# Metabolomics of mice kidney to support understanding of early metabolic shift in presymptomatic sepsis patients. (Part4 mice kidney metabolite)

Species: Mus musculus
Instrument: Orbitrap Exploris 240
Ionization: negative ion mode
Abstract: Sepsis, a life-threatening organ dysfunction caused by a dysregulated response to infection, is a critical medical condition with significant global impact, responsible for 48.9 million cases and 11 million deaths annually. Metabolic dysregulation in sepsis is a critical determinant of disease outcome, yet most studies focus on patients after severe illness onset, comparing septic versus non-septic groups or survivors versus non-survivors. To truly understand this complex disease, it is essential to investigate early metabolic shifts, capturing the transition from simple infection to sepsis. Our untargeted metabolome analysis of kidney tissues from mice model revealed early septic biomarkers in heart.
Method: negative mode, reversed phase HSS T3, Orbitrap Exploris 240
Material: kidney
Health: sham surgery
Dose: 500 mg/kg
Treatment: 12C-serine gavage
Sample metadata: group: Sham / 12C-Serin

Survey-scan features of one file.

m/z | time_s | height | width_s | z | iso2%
127.870 | 10 | 9.2e5 | 13 | - | -
207.837 | 10 | 5.4e5 | 12 | - | -
205.840 | 10 | 5.3e5 | 11 | - | -
211.918 | 12 | 4.6e5 | 16 | - | -
215.868 | 12 | 1.4e6 | 13 | 1 | 61
125.873 | 12 | 1.4e6 | 14 | 1 | -
135.902 | 15 | 1.9e6 | 46 | 1 | 30
145.931 | 15 | 2.4e6 | 10 | - | -
102.949 | 15 | 5.5e5 | 6 | - | -
187.942 | 18 | 5.8e5 | 40 | - | -
336.859 | 18 | 5.8e5 | 9 | 1 | 21
146.939 | 19 | 2.5e6 | 13 | 1 | -
190.928 | 19 | 1.4e6 | 14 | 1 | -
102.949 | 19 | 9.2e5 | 10 | 1 | -
231.932 | 19 | 7.0e5 | 47 | - | -
198.936 | 19 | 1.0e6 | 44 | - | -
136.863 | 21 | 4.3e5 | 24 | - | -
134.865 | 22 | 1.2e6 | 23 | - | -
132.868 | 22 | 1.3e6 | 24 | - | -
155.874 | 22 | 6.7e5 | 27 | - | -
157.872 | 22 | 4.4e5 | 27 | - | -
112.986 | 45 | 6.3e5 | 32 | - | -
225.897 | 49 | 2.1e6 | 54 | 1 | -
215.869 | 49 | 1.8e6 | 35 | - | -
127.870 | 49 | 9.6e5 | 30 | - | -
205.840 | 49 | 5.1e5 | 31 | 1 | 103
125.873 | 52 | 1.7e6 | 34 | - | -
217.866 | 52 | 1.2e6 | 34 | - | -
227.894 | 52 | 6.9e5 | 54 | - | -
135.902 | 54 | 1.8e6 | 11 | 1 | 32
197.902 | 54 | 5.8e5 | 54 | - | -
112.986 | 55 | 7.1e5 | 14 | - | -
174.956 | 61 | 6.3e6 | 3 | 1 | 1
158.979 | 61 | 6.2e6 | 3 | 1 | 15
272.959 | 61 | 3.1e6 | 3 | 1 | 25
130.984 | 61 | 2.6e6 | 3 | 1 | 15
235.926 | 61 | 2.6e6 | 54 | - | -
146.961 | 61 | 1.4e6 | 3 | 1 | -
288.936 | 61 | 1.3e6 | 3 | 1 | 12
207.931 | 61 | 1.1e6 | 52 | 1 | -
114.989 | 61 | 8.6e5 | 2 | 1 | 15
304.908 | 62 | 5.3e5 | 4 | 1 | 18
114.989 | 62 | 4.4e5 | 5 | - | -
68.996 | 64 | 7.0e5 | 28 | - | -
112.986 | 65 | 2.5e7 | 3 | 1 | -
164.957 | 65 | 5.5e6 | 3 | - | -
248.960 | 65 | 5.3e6 | 3 | 1 | -
270.900 | 65 | 3.6e6 | 3 | - | -
254.926 | 65 | 3.1e6 | 3 | - | -
264.934 | 65 | 3.1e6 | 2 | - | -
180.973 | 65 | 2.8e6 | 3 | 1 | -
332.922 | 65 | 2.3e6 | 3 | - | -
316.948 | 65 | 2.0e6 | 3 | - | -
286.874 | 65 | 1.5e6 | 2 | - | -
322.914 | 65 | 1.5e6 | 3 | - | -
406.875 | 65 | 1.0e6 | 3 | - | -
213.086 | 65 | 9.1e5 | 3 | - | -
468.897 | 65 | 8.9e5 | 3 | - | -
232.944 | 65 | 8.7e5 | 3 | - | -
198.918 | 65 | 5.5e5 | 3 | - | -
96.970 | 66 | 1.7e7 | 4 | - | -
128.960 | 66 | 3.3e6 | 3 | - | -
180.931 | 66 | 9.8e5 | 3 | - | -
216.928 | 66 | 7.0e5 | 3 | - | -
155.874 | 66 | 5.3e5 | 3 | - | -
102.957 | 66 | 2.6e6 | 2 | - | -
154.928 | 66 | 1.2e6 | 3 | - | -
104.954 | 66 | 9.6e5 | 4 | - | -
215.033 | 67 | 1.3e7 | 2 | 1 | 33
92.928 | 67 | 2.9e6 | 2 | - | -
239.017 | 67 | 2.5e6 | 3 | 1 | 11
108.902 | 67 | 9.7e5 | 3 | - | -
260.999 | 67 | 7.9e5 | 3 | - | -
197.808 | 68 | 5.5e7 | 3 | - | -
195.811 | 68 | 4.5e7 | 3 | - | -
199.805 | 68 | 2.6e7 | 3 | 1 | 20
160.842 | 68 | 1.7e7 | 3 | - | -
162.839 | 68 | 1.6e7 | 3 | - | -
164.836 | 68 | 4.9e6 | 3 | - | -
225.062 | 68 | 4.5e6 | 5 | 1 | -
104.035 | 68 | 2.1e6 | 3 | - | -
171.006 | 68 | 1.9e6 | 4 | - | -
181.966 | 68 | 1.6e6 | 2 | - | -
179.056 | 68 | 1.5e6 | 5 | - | -
202.079 | 68 | 1.4e6 | 9 | 1 | -
207.837 | 68 | 8.2e5 | 3 | - | -
243.966 | 68 | 7.6e5 | 2 | - | -
307.151 | 68 | 5.6e5 | 3 | - | -
183.963 | 68 | 5.1e5 | 2 | - | -
191.995 | 68 | 4.3e5 | 3 | - | -
124.007 | 68 | 3.2e7 | 3 | 1 | 4
132.030 | 68 | 4.4e6 | 3 | 1 | -
271.004 | 68 | 1.9e6 | 2 | - | -
154.062 | 68 | 1.6e6 | 3 | - | -
132.868 | 68 | 1.6e6 | 7 | - | -
249.022 | 68 | 1.3e6 | 3 | - | -
134.865 | 68 | 1.3e6 | 6 | - | -
286.978 | 68 | 8.7e5 | 2 | - | -
131.046 | 68 | 8.1e5 | 3 | - | -
205.840 | 68 | 7.9e5 | 3 | - | -
136.863 | 68 | 4.8e5 | 7 | - | -
193.035 | 69 | 1.9e7 | 4 | 1 | 2
110.985 | 69 | 4.6e6 | 3 | - | -
78.959 | 69 | 4.1e6 | 7 | - | -
271.827 | 69 | 1.5e6 | 3 | - | -
273.824 | 69 | 1.4e6 | 3 | - | -
235.850 | 69 | 1.4e6 | 3 | - | -
131.035 | 69 | 1.3e6 | 4 | - | -
113.024 | 69 | 1.3e6 | 4 | - | -
103.004 | 69 | 8.0e5 | 4 | - | -
237.847 | 69 | 7.9e5 | 3 | - | -
318.050 | 69 | 6.4e5 | 3 | - | -
175.025 | 69 | 5.9e5 | 4 | - | -
275.821 | 69 | 5.4e5 | 2 | - | -
191.020 | 70 | 9.4e5 | 4 | - | -
231.932 | 70 | 1.9e7 | 6 | - | -
187.942 | 70 | 1.6e7 | 6 | - | -
232.931 | 70 | 2.1e6 | 5 | 1 | 3
188.942 | 70 | 1.6e6 | 5 | 1 | -
229.937 | 70 | 1.1e6 | 5 | - | -
157.931 | 70 | 1.0e6 | 6 | - | -
185.947 | 70 | 7.8e5 | 6 | - | -
143.952 | 70 | 7.8e5 | 5 | - | -
175.942 | 70 | 5.9e5 | 7 | - | -
189.940 | 70 | 5.3e5 | 6 | - | -
233.930 | 70 | 5.2e5 | 6 | 1 | -
141.936 | 70 | 4.7e5 | 6 | - | -
186.934 | 70 | 4.5e5 | 6 | - | -
324.094 | 71 | 8.9e5 | 3 | - | -
391.110 | 71 | 5.7e5 | 3 | - | -
195.051 | 72 | 4.1e7 | 4 | 1 | 1
145.062 | 72 | 9.2e5 | 3 | 1 | -
177.041 | 72 | 8.1e5 | 4 | 1 | -
175.072 | 72 | 7.8e5 | 3 | - | -
74.025 | 72 | 4.4e5 | 4 | - | -
173.104 | 73 | 3.3e6 | 3 | 1 | -
165.041 | 73 | 3.1e6 | 5 | 1 | -
131.083 | 73 | 9.2e5 | 3 | - | -
399.095 | 73 | 8.2e5 | 3 | - | -
245.043 | 73 | 8.1e5 | 3 | - | -
124.991 | 73 | 5.0e5 | 3 | - | -
219.062 | 73 | 4.3e5 | 3 | - | -
146.046 | 74 | 3.0e7 | 3 | 1 | 1
383.100 | 74 | 2.9e6 | 3 | - | -
128.035 | 74 | 2.4e6 | 3 | 1 | -
102.056 | 74 | 1.2e6 | 3 | - | -
353.090 | 74 | 7.6e5 | 3 | - | -
382.104 | 74 | 7.4e5 | 3 | - | -
367.105 | 74 | 7.0e5 | 2 | - | -
381.085 | 74 | 6.8e5 | 3 | - | -
151.077 | 74 | 5.5e5 | 3 | - | -
126.905 | 74 | 1.6e7 | 2 | - | -
385.116 | 74 | 3.6e6 | 3 | 1 | 10
316.739 | 74 | 2.6e6 | 3 | - | -
325.095 | 74 | 2.2e6 | 3 | 1 | -
179.056 | 74 | 2.1e6 | 6 | 1 | -
355.105 | 74 | 1.9e6 | 3 | 1 | -
369.121 | 74 | 1.7e6 | 3 | 1 | -
89.024 | 74 | 1.3e6 | 4 | - | -
68.996 | 74 | 1.2e6 | 6 | - | -
318.737 | 74 | 1.2e6 | 3 | - | -
384.120 | 74 | 9.4e5 | 3 | - | -
323.079 | 74 | 8.3e5 | 3 | - | -
94.981 | 74 | 5.3e5 | 3 | - | -
354.109 | 74 | 5.0e5 | 3 | - | -
217.048 | 75 | 4.0e6 | 3 | - | -
371.137 | 75 | 3.3e6 | 3 | - | -
215.033 | 75 | 2.2e6 | 5 | - | -
219.046 | 75 | 1.4e6 | 3 | - | -
370.140 | 75 | 8.7e5 | 3 | - | -
217.030 | 75 | 7.5e5 | 5 | - | -
368.125 | 75 | 4.3e5 | 3 | - | -
135.030 | 76 | 4.0e6 | 3 | 1 | -
155.874 | 76 | 5.3e5 | 5 | - | -
341.126 | 76 | 5.1e5 | 3 | - | -
181.072 | 76 | 1.2e7 | 3 | 1 | 1
89.025 | 76 | 1.6e6 | 7 | 1 | -
101.024 | 76 | 5.9e5 | 6 | - | -
120.013 | 76 | 4.8e5 | 3 | - | -
151.061 | 77 | 2.5e6 | 3 | 1 | -
194.103 | 77 | 1.7e6 | 3 | 1 | -
197.067 | 77 | 7.0e5 | 3 | - | -
205.083 | 78 | 7.9e5 | 3 | - | -
112.986 | 79 | 3.9e6 | 3 | 1 | -
256.060 | 79 | 2.1e6 | 2 | - | -
155.874 | 79 | 8.4e5 | 3 | - | -
215.033 | 79 | 7.2e5 | 2 | - | -
258.057 | 79 | 6.6e5 | 2 | - | -
161.009 | 79 | 5.1e5 | 3 | - | -
293.013 | 79 | 5.0e5 | 2 | - | -
157.872 | 79 | 4.9e5 | 3 | - | -
214.997 | 79 | 4.3e5 | 2 | - | -
365.049 | 80 | 5.9e6 | 2 | 1 | 3
347.038 | 80 | 1.8e6 | 2 | 1 | -
395.096 | 80 | 1.1e6 | 2 | - | -
149.046 | 80 | 9.8e5 | 5 | 1 | -
329.028 | 80 | 9.1e5 | 2 | - | -
273.911 | 80 | 4.4e5 | 2 | - | -
406.112 | 80 | 6.7e6 | 5 | 1 | 3
232.931 | 80 | 7.6e5 | 5 | 1 | -
224.804 | 80 | 6.7e5 | 4 | - | -
182.059 | 80 | 5.8e5 | 3 | - | -
226.801 | 80 | 5.1e5 | 4 | - | -
242.080 | 80 | 4.8e5 | 3 | - | -
185.022 | 81 | 1.5e8 | 3 | 1 | 1
371.051 | 81 | 2.3e7 | 3 | 1 | 3
231.932 | 81 | 8.5e6 | 5 | - | -
187.942 | 81 | 6.5e6 | 5 | - | -
110.985 | 81 | 5.8e6 | 4 | - | -
279.945 | 81 | 1.3e6 | 3 | 1 | -
202.079 | 81 | 1.1e6 | 4 | 1 | -
611.000 | 81 | 1.0e6 | 3 | 1 | -
284.947 | 81 | 9.4e5 | 3 | - | -
152.996 | 81 | 9.3e5 | 4 | - | -
78.959 | 81 | 6.2e5 | 3 | - | -
797.030 | 81 | 5.8e5 | 3 | - | -
374.856 | 81 | 5.3e5 | 3 | - | -
157.931 | 81 | 4.6e5 | 4 | - | -
229.937 | 81 | 4.3e5 | 4 | - | -
260.125 | 82 | 2.3e6 | 3 | 1 | -
188.942 | 82 | 5.8e5 | 5 | 1 | -
317.147 | 82 | 1.1e6 | 3 | 1 | -
132.868 | 82 | 1.1e6 | 9 | - | -
134.865 | 83 | 8.9e5 | 9 | - | -
146.939 | 83 | 8.4e5 | 11 | - | -
309.887 | 83 | 5.3e5 | 5 | - | -
289.116 | 83 | 4.7e5 | 3 | 1 | -
112.986 | 84 | 3.1e6 | 14 | - | -
189.088 | 84 | 1.0e6 | 3 | - | -
215.160 | 84 | 5.7e5 | 3 | 1 | -
334.076 | 84 | 4.7e5 | 5 | - | -
206.104 | 84 | 7.1e5 | 3 | 1 | -
146.082 | 84 | 4.6e5 | 3 | - | -
160.842 | 86 | 1.0e6 | 4 | 1 | 97
273.911 | 86 | 1.2e6 | 3 | - | -
275.907 | 86 | 6.9e5 | 3 | - | -
197.808 | 86 | 4.5e5 | 3 | - | -
256.059 | 88 | 2.5e6 | 4 | 1 | 31
334.076 | 88 | 1.8e6 | 3 | 1 | -
159.078 | 88 | 4.9e5 | 3 | - | -
87.009 | 89 | 1.8e6 | 3 | 1 | -
308.099 | 89 | 1.1e6 | 3 | - | -
273.910 | 91 | 3.2e6 | 3 | 1 | 62
237.934 | 91 | 1.4e6 | 4 | 1 | 33
149.046 | 91 | 9.0e5 | 3 | 1 | -
247.962 | 91 | 5.5e5 | 4 | - | -
296.917 | 91 | 5.3e5 | 3 | - | -
155.874 | 91 | 9.3e5 | 3 | - | -
157.872 | 91 | 6.7e5 | 3 | - | -
225.897 | 93 | 8.2e5 | 3 | 1 | 31
215.868 | 93 | 6.8e5 | 4 | - | -
135.902 | 93 | 6.7e5 | 4 | - | -
287.926 | 93 | 6.4e5 | 2 | - | -
125.873 | 93 | 6.4e5 | 4 | - | -
217.866 | 93 | 4.6e5 | 3 | - | -
100.934 | 93 | 4.2e5 | 3 | - | -
235.926 | 93 | 1.6e6 | 4 | 1 | -
88.040 | 93 | 1.5e6 | 3 | 1 | -
145.931 | 93 | 1.2e6 | 4 | - | -
198.936 | 93 | 4.3e5 | 56 | - | -
130.062 | 93 | 4.3e5 | 4 | - | -
305.013 | 94 | 2.4e6 | 3 | 1 | 2
226.996 | 94 | 1.9e6 | 3 | 1 | 34
217.083 | 94 | 1.3e6 | 2 | - | -
173.009 | 94 | 7.0e5 | 3 | 1 | -
99.009 | 94 | 4.7e5 | 3 | - | -
146.939 | 95 | 7.8e5 | 8 | - | -
166.018 | 95 | 4.2e5 | 3 | - | -
133.014 | 97 | 1.1e7 | 3 | 1 | 1
115.004 | 97 | 1.4e6 | 3 | 1 | -
125.873 | 103 | 1.0e6 | 10 | - | -
217.866 | 103 | 7.5e5 | 10 | - | -
127.870 | 103 | 6.6e5 | 10 | - | -
205.840 | 103 | 4.7e5 | 10 | 1 | 103
225.897 | 107 | 1.3e6 | 11 | - | -
215.869 | 107 | 1.2e6 | 10 | - | -
135.902 | 107 | 1.1e6 | 12 | 1 | 32
235.926 | 108 | 1.5e6 | 26 | 1 | 2
207.931 | 108 | 4.6e5 | 27 | - | -
254.982 | 108 | 4.9e5 | 4 | 1 | -
145.931 | 110 | 1.5e6 | 22 | 1 | 1
332.068 | 110 | 2.6e6 | 3 | 1 | 2
260.994 | 110 | 9.6e5 | 4 | - | -
68.996 | 110 | 9.0e5 | 14 | - | -
288.078 | 110 | 5.5e5 | 3 | 1 | -
217.004 | 110 | 5.2e5 | 3 | - | -
378.073 | 110 | 5.1e5 | 3 | 1 | -
262.003 | 110 | 4.4e5 | 3 | 1 | 4
146.939 | 111 | 7.3e5 | 30 | - | -
356.099 | 113 | 1.2e6 | 4 | 1 | 3
203.104 | 115 | 9.2e5 | 3 | 1 | -
178.978 | 116 | 7.5e5 | 27 | - | -
206.973 | 116 | 6.7e5 | 27 | 1 | 2
160.842 | 117 | 4.9e5 | 5 | 1 | 106
317.937 | 119 | 5.2e5 | 4 | 1 | 61
225.897 | 120 | 1.2e6 | 13 | 1 | 32
217.866 | 120 | 8.3e5 | 10 | 1 | -
215.869 | 123 | 1.3e6 | 9 | - | -
125.873 | 123 | 1.2e6 | 9 | 1 | 63
205.840 | 123 | 6.3e5 | 7 | - | -
207.837 | 123 | 5.9e5 | 7 | - | -
171.947 | 124 | 6.1e5 | 16 | - | -
89.024 | 126 | 5.0e7 | 3 | 1 | 1
243.968 | 126 | 4.8e6 | 4 | - | -
187.042 | 126 | 4.0e6 | 4 | 1 | 1
231.967 | 126 | 2.9e6 | 6 | 1 | 1
186.046 | 126 | 1.0e6 | 4 | 1 | 25
173.963 | 126 | 7.2e5 | 4 | - | -
227.937 | 126 | 6.0e5 | 4 | - | -
202.079 | 126 | 4.7e5 | 4 | 1 | -
232.976 | 126 | 4.4e5 | 5 | 1 | 26
244.968 | 126 | 4.4e5 | 4 | 1 | -
313.004 | 126 | 4.3e5 | 4 | 1 | 6
155.952 | 126 | 4.2e5 | 4 | - | -
68.996 | 127 | 7.3e5 | 32 | - | -
231.099 | 127 | 5.1e5 | 4 | - | -
231.932 | 140 | 1.1e6 | 6 | - | -
187.942 | 140 | 8.9e5 | 5 | - | -
292.966 | 141 | 8.4e5 | 4 | - | -
396.012 | 141 | 5.2e5 | 3 | 1 | -
148.044 | 141 | 4.3e5 | 4 | 1 | -
100.934 | 144 | 4.7e5 | 5 | - | -
132.868 | 148 | 4.4e5 | 7 | - | -
68.996 | 150 | 7.6e5 | 22 | - | -
111.020 | 151 | 2.1e6 | 4 | 1 | 1
215.869 | 153 | 1.8e6 | 9 | 1 | 63
207.837 | 153 | 7.4e5 | 9 | 1 | 32
125.873 | 154 | 1.6e6 | 17 | 1 | 64
100.934 | 154 | 8.1e5 | 3 | - | -
205.840 | 154 | 7.0e5 | 9 | - | -
262.929 | 158 | 1.2e6 | 6 | 1 | 32
272.958 | 158 | 6.1e5 | 6 | 1 | 3
128.035 | 159 | 2.6e6 | 4 | 1 | -
252.900 | 159 | 1.9e6 | 5 | 1 | 63
288.877 | 159 | 1.1e6 | 4 | 1 | 89
345.966 | 159 | 7.5e5 | 4 | 1 | 30
309.989 | 159 | 5.1e5 | 4 | 1 | -
132.868 | 159 | 4.4e5 | 6 | - | -
225.897 | 164 | 2.0e6 | 11 | - | -
135.902 | 164 | 1.7e6 | 11 | 1 | 32
125.873 | 164 | 1.6e6 | 11 | - | -
217.866 | 164 | 1.1e6 | 11 | 1 | -
127.870 | 164 | 9.4e5 | 11 | 1 | -
197.902 | 164 | 5.4e5 | 11 | - | -
100.934 | 167 | 5.1e5 | 8 | - | -
297.955 | 172 | 1.5e6 | 5 | 1 | 31
307.984 | 172 | 1.0e6 | 5 | 1 | 2
68.996 | 172 | 7.8e5 | 11 | - | -
287.926 | 173 | 3.1e6 | 5 | 1 | 64
100.934 | 177 | 8.6e5 | 3 | - | -
100.934 | 184 | 6.1e5 | 4 | - | -
68.996 | 184 | 4.5e5 | 9 | - | -
187.109 | 186 | 4.3e5 | 5 | 1 | -
125.873 | 200 | 1.5e6 | 57 | - | -
205.840 | 200 | 5.9e5 | 56 | - | -
225.897 | 207 | 2.1e6 | 68 | 1 | 34
135.902 | 207 | 1.8e6 | 62 | - | -
197.902 | 209 | 5.4e5 | 68 | 1 | -
215.869 | 212 | 1.8e6 | 57 | - | -
217.866 | 212 | 1.2e6 | 57 | - | -
127.870 | 212 | 1.0e6 | 57 | 1 | -
100.934 | 213 | 5.9e5 | 3 | - | -
100.934 | 224 | 5.5e5 | 3 | - | -
68.996 | 227 | 4.6e5 | 15 | - | -
167.021 | 228 | 5.6e5 | 5 | 1 | -
68.996 | 230 | 6.5e5 | 7 | - | -
275.010 | 231 | 8.5e5 | 4 | - | -
207.931 | 240 | 8.4e5 | 77 | 1 | -
285.073 | 242 | 1.7e6 | 5 | - | -
380.224 | 242 | 1.3e6 | 3 | 1 | 3
146.939 | 242 | 1.0e6 | 175 | - | -
426.230 | 242 | 8.3e5 | 3 | 1 | 3
286.081 | 242 | 4.3e5 | 4 | - | -
215.869 | 247 | 1.5e6 | 6 | 1 | 63
125.873 | 247 | 1.4e6 | 7 | 1 | 61
207.837 | 247 | 4.4e5 | 6 | - | -
205.840 | 247 | 4.4e5 | 6 | - | -
225.897 | 249 | 2.3e6 | 7 | 1 | 2
135.902 | 249 | 1.9e6 | 15 | - | -
137.899 | 249 | 5.7e5 | 77 | - | -
145.931 | 249 | 2.5e6 | 75 | - | -
145.931 | 252 | 2.3e6 | 5 | 1 | 1
474.092 | 252 | 4.9e5 | 5 | 1 | 4
360.099 | 252 | 4.6e6 | 4 | 1 | 2
275.010 | 252 | 1.9e6 | 5 | - | -
406.104 | 252 | 1.9e6 | 4 | 1 | 4
231.020 | 252 | 9.5e5 | 4 | 1 | -
316.109 | 252 | 8.9e5 | 4 | 1 | -
276.018 | 252 | 8.8e5 | 4 | 1 | 5
491.194 | 252 | 8.5e5 | 4 | 1 | 5
445.188 | 252 | 4.7e5 | 4 | 1 | -
265.989 | 253 | 4.6e5 | 4 | 1 | 30
89.024 | 254 | 7.0e5 | 63 | - | -
215.868 | 255 | 5.2e5 | 3 | - | -
217.119 | 256 | 5.2e5 | 4 | 1 | -
235.926 | 257 | 2.5e6 | 11 | - | -
145.931 | 257 | 2.2e6 | 8 | - | -
135.031 | 258 | 1.2e7 | 3 | 1 | -
117.019 | 259 | 7.2e5 | 3 | 1 | -
227.894 | 260 | 4.8e5 | 11 | - | -
